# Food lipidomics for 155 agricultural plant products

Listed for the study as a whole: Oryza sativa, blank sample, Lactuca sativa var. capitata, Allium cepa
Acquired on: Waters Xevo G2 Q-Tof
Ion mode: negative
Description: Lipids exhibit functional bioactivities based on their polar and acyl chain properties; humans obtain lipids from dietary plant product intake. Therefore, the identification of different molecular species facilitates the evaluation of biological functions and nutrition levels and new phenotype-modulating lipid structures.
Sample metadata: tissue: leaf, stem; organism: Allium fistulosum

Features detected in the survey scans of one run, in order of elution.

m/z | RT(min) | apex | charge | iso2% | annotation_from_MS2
210.9532 | 0.16 | 8.3e2 | - | - |
178.8396 | 0.22 | 1.8e3 | - | - |
404.1019 | 0.22 | 9.5e2 | - | - |
280.8490 | 0.23 | 2.1e3 | - | - |
382.8512 | 0.23 | 8.2e3 | 1 | - |
380.8529 | 0.23 | 5.4e3 | 1 | - |
396.8466 | 0.23 | 1.5e3 | - | - |
398.8456 | 0.23 | 1.5e3 | - | - |
215.0351 | 0.23 | 8.4e2 | - | - |
330.9815 | 0.24 | 2.1e3 | - | - |
387.1145 | 0.24 | 9.6e2 | - | - |
149.0449 | 0.24 | 8.4e2 | - | - |
179.0556 | 0.25 | 8.7e3 | 1 | - |
113.0232 | 0.25 | 7.0e3 | - | - |
355.1046 | 0.25 | 6.7e3 | 1 | - |
341.1095 | 0.25 | 6.1e3 | - | - |
101.0234 | 0.25 | 5.1e3 | - | - |
143.0339 | 0.25 | 3.3e3 | - | - |
325.0941 | 0.25 | 2.4e3 | - | - |
161.0442 | 0.25 | 2.4e3 | - | - |
128.9583 | 0.25 | 9.4e2 | - | - |
447.0955 | 0.25 | 8.8e2 | - | - |
119.0333 | 0.25 | 8.7e2 | - | - |
329.1044 | 0.28 | 5.6e3 | 1 | - |
201.0983 | 0.28 | 5.5e3 | 1 | - |
112.9862 | 0.28 | 2.5e3 | - | - |
431.1918 | 0.28 | 2.1e3 | 1 | - |
193.0543 | 0.28 | 1.4e3 | - | - |
131.0354 | 0.28 | 1.3e3 | - | - |
176.0369 | 0.28 | 9.7e2 | - | - |
136.9727 | 0.30 | 6.5e3 | - | - |
120.9951 | 0.30 | 3.7e3 | - | - |
173.0083 | 0.30 | 3.2e3 | - | - |
142.9990 | 0.30 | 2.6e3 | - | - |
174.0172 | 0.30 | 1.4e3 | - | - |
193.0475 | 0.30 | 1.1e3 | 1 | - |
367.1060 | 0.30 | 7.1e3 | - | - |
366.1105 | 0.30 | 2.3e3 | - | - |
152.9678 | 0.30 | 2.1e3 | - | - |
433.2082 | 0.30 | 1.3e3 | - | - |
330.9785 | 0.31 | 3.1e3 | - | - |
158.9950 | 0.31 | 8.3e2 | - | - |
249.0096 | 0.32 | 1.7e3 | - | - |
215.0332 | 0.32 | 1.2e3 | - | - |
278.8451 | 0.32 | 1.1e3 | - | - |
415.1989 | 0.32 | 1.1e3 | - | - |
327.0827 | 0.36 | 1.2e3 | - | - |
210.9499 | 0.36 | 1.1e3 | - | - |
180.9251 | 0.40 | 8.8e2 | - | - |
146.9395 | 0.41 | 3.1e3 | - | - |
190.9284 | 0.41 | 2.0e3 | 1 | - |
336.8593 | 0.41 | 1.2e3 | - | - |
146.9375 | 0.41 | 1.8e3 | - | - |
206.9723 | 0.41 | 1.6e3 | - | - |
102.9488 | 0.41 | 1.3e3 | - | - |
429.0907 | 0.42 | 9.9e2 | - | - |
178.9779 | 0.42 | 1.3e3 | - | - |
127.0214 | 0.42 | 1.0e3 | - | - |
161.0094 | 0.45 | 2.0e3 | - | - |
210.9510 | 0.45 | 9.3e2 | - | - |
219.8475 | 0.47 | 8.8e2 | - | - |
219.8460 | 0.48 | 1.4e3 | - | - |
429.0943 | 0.48 | 1.1e3 | - | - |
176.8443 | 0.54 | 1.3e3 | - | - |
221.8432 | 0.56 | 1.2e3 | - | - |
178.8422 | 0.59 | 1.8e3 | - | - |
180.8399 | 0.61 | 9.3e2 | - | - |
176.8431 | 0.61 | 1.3e3 | - | - |
219.8463 | 0.67 | 1.2e3 | - | - |
176.8425 | 0.69 | 1.3e3 | - | - |
219.8443 | 0.82 | 1.3e3 | - | - |
221.8427 | 0.89 | 9.1e2 | - | - |
176.8432 | 0.90 | 1.2e3 | - | - |
178.8402 | 1.00 | 1.8e3 | - | - |
180.8407 | 1.07 | 1.0e3 | - | - |
219.8457 | 1.11 | 1.5e3 | - | - |
241.2166 | 1.22 | 9.4e2 | - | - |
178.8421 | 1.24 | 2.0e3 | - | - |
721.3662 | 1.24 | 9.4e2 | - | - |
221.8439 | 1.25 | 9.2e2 | - | - |
1059.5364 | 1.32 | 2.5e3 | 1 | 15 |
1049.5090 | 1.32 | 9.7e2 | - | - |
178.8404 | 1.34 | 2.0e3 | - | - |
221.8413 | 1.35 | 9.4e2 | - | - |
180.8395 | 1.35 | 1.3e3 | - | - |
899.4658 | 1.39 | 1.3e3 | - | - |
263.8944 | 1.41 | 8.8e2 | - | - |
221.8420 | 1.43 | 9.6e2 | - | - |
176.8434 | 1.47 | 1.4e3 | - | - |
549.2793 | 1.48 | 9.4e2 | - | - |
180.8385 | 1.49 | 1.3e3 | - | - |
559.3105 | 1.49 | 2.0e3 | 1 | - |
178.8420 | 1.50 | 2.2e3 | - | - |
362.2916 | 1.50 | 9.3e2 | - | - |
221.8406 | 1.55 | 1.1e3 | - | - |
219.8460 | 1.61 | 1.3e3 | - | - |
221.8446 | 1.61 | 9.4e2 | - | - |
476.2743 | 1.62 | 1.2e3 | - | - |
219.8439 | 1.67 | 1.3e3 | - | - |
476.2785 | 1.70 | 1.6e3 | 1 | - |
219.8479 | 1.70 | 1.3e3 | - | - |
564.3298 | 1.70 | 1.5e3 | - | - |
100.9326 | 1.73 | 1.0e3 | - | - |
176.8436 | 1.75 | 1.5e3 | - | - |
219.8452 | 1.78 | 1.6e3 | - | - |
485.2829 | 1.79 | 1.3e4 | 1 | 7 |
221.8412 | 1.85 | 1.0e3 | - | - |
540.3371 | 1.90 | 9.8e2 | - | - |
452.2789 | 1.92 | 2.2e3 | - | - |
100.9336 | 1.95 | 1.1e3 | - | - |
255.8256 | 1.96 | 8.8e2 | - | - |
180.8403 | 1.98 | 1.0e3 | - | - |
219.8452 | 2.06 | 1.3e3 | - | - |
221.8426 | 2.07 | 1.1e3 | - | - |
176.8416 | 2.07 | 9.6e2 | - | - |
109.0405 | 2.08 | 1.2e3 | - | - |
219.8464 | 2.10 | 1.2e3 | - | - |
100.9336 | 2.12 | 1.6e3 | - | - |
221.8418 | 2.12 | 9.7e2 | - | - |
610.3727 | 2.16 | 1.3e4 | 1 | 7 |
493.2949 | 2.16 | 2.9e3 | 1 | 7 |
197.8069 | 2.23 | 1.1e3 | - | - |
180.8395 | 2.23 | 9.8e2 | - | - |
271.2288 | 2.24 | 1.5e3 | - | - |
176.8435 | 2.24 | 1.5e3 | - | - |
100.9326 | 2.27 | 1.7e3 | - | - |
178.8428 | 2.28 | 2.1e3 | - | - |
158.9756 | 2.30 | 1.1e3 | - | - |
770.4595 | 2.34 | 8.5e2 | - | - |
219.8460 | 2.37 | 1.5e3 | - | - |
277.2166 | 2.37 | 1.4e3 | - | - |
221.8459 | 2.38 | 9.0e2 | - | - |
178.8420 | 2.39 | 2.3e3 | - | - |
645.4185 | 2.41 | 1.3e3 | 1 | - |
221.8424 | 2.42 | 9.0e2 | - | - |
180.8407 | 2.43 | 1.0e3 | - | - |
669.4424 | 2.44 | 1.0e3 | - | - |
180.8413 | 2.47 | 9.1e2 | - | - |
746.4617 | 2.50 | 1.8e3 | 1 | - |
652.4251 | 2.53 | 1.0e3 | - | - |
634.4064 | 2.57 | 1.8e3 | 1 | - |
219.8435 | 2.57 | 9.0e2 | - | - |
634.4153 | 2.57 | 1.4e3 | - | - |
784.4800 | 2.62 | 1.8e3 | 1 | - |
219.8462 | 2.65 | 1.2e3 | - | - |
176.8427 | 2.66 | 1.3e3 | - | - |
279.2341 | 2.67 | 2.8e3 | - | - |
109.0405 | 2.68 | 9.8e2 | - | - |
197.8073 | 2.69 | 9.1e2 | - | - |
176.8450 | 2.73 | 9.7e2 | - | - |
176.8411 | 2.74 | 1.2e3 | - | - |
180.8406 | 2.75 | 8.2e2 | - | - |
761.4844 | 2.78 | 1.8e3 | 1 | - |
195.8105 | 2.78 | 9.1e2 | - | - |
760.4777 | 2.79 | 3.5e3 | - | - |
257.8149 | 2.84 | 9.5e2 | - | - |
255.2346 | 2.89 | 2.6e3 | - | - |
219.8474 | 2.90 | 1.1e3 | - | - |
221.8440 | 2.92 | 9.4e2 | - | - |
109.0416 | 2.92 | 1.0e3 | - | - |
835.5234 | 2.93 | 1.2e3 | - | - |
197.8081 | 2.95 | 1.2e3 | - | - |
219.8441 | 2.97 | 1.0e3 | 1 | - |
219.8472 | 3.00 | 1.4e3 | - | - |
100.9335 | 3.02 | 1.6e3 | - | - |
669.4512 | 3.11 | 8.7e2 | - | - |
593.4078 | 3.13 | 9.3e3 | 1 | 8 |
835.5325 | 3.13 | 1.0e3 | 1 | - |
583.3811 | 3.13 | 2.2e3 | 1 | 39 |
619.4233 | 3.16 | 9.8e3 | 1 | 9 |
609.3980 | 3.16 | 2.4e3 | 1 | 46 |
935.4515 | 3.20 | 1.6e3 | 1 | - |
837.4853 | 3.21 | 5.9e4 | 1 | 19 |
195.8133 | 3.22 | 1.1e3 | - | - |
197.8096 | 3.22 | 1.2e3 | - | - |
607.4233 | 3.25 | 5.3e3 | 1 | - |
713.4409 | 3.25 | 8.5e2 | 1 | - |
597.3951 | 3.27 | 1.4e3 | - | - |
219.8432 | 3.27 | 8.3e2 | - | - |
813.4868 | 3.29 | 1.4e3 | 1 | - |
665.4239 | 3.30 | 9.6e2 | - | - |
158.9760 | 3.31 | 1.0e3 | - | - |
736.4915 | 3.32 | 2.3e3 | - | - |
322.7201 | 3.32 | 9.1e2 | - | - |
765.4727 | 3.32 | 1.9e3 | 1 | - |
219.8449 | 3.32 | 9.7e2 | - | - |
736.5014 | 3.33 | 1.2e3 | - | - |
221.8449 | 3.33 | 1.1e3 | - | - |
283.2636 | 3.33 | 1.9e3 | 1 | - |
715.4583 | 3.34 | 2.2e3 | 1 | - |
662.4821 | 3.34 | 1.7e3 | - | - |
839.4998 | 3.37 | 4.4e4 | 1 | 22 |
937.4638 | 3.37 | 9.0e2 | - | - |
621.4379 | 3.39 | 4.3e4 | 1 | 11 |
635.4553 | 3.39 | 1.2e3 | - | - |
611.4110 | 3.40 | 5.9e3 | 1 | 47 |
855.5084 | 3.40 | 1.8e3 | 1 | - |
866.5219 | 3.45 | 8.4e2 | - | - |
738.5094 | 3.47 | 1.1e4 | - | - | C41H74NO8P [M-H]-
740.5150 | 3.47 | 1.3e3 | - | - |
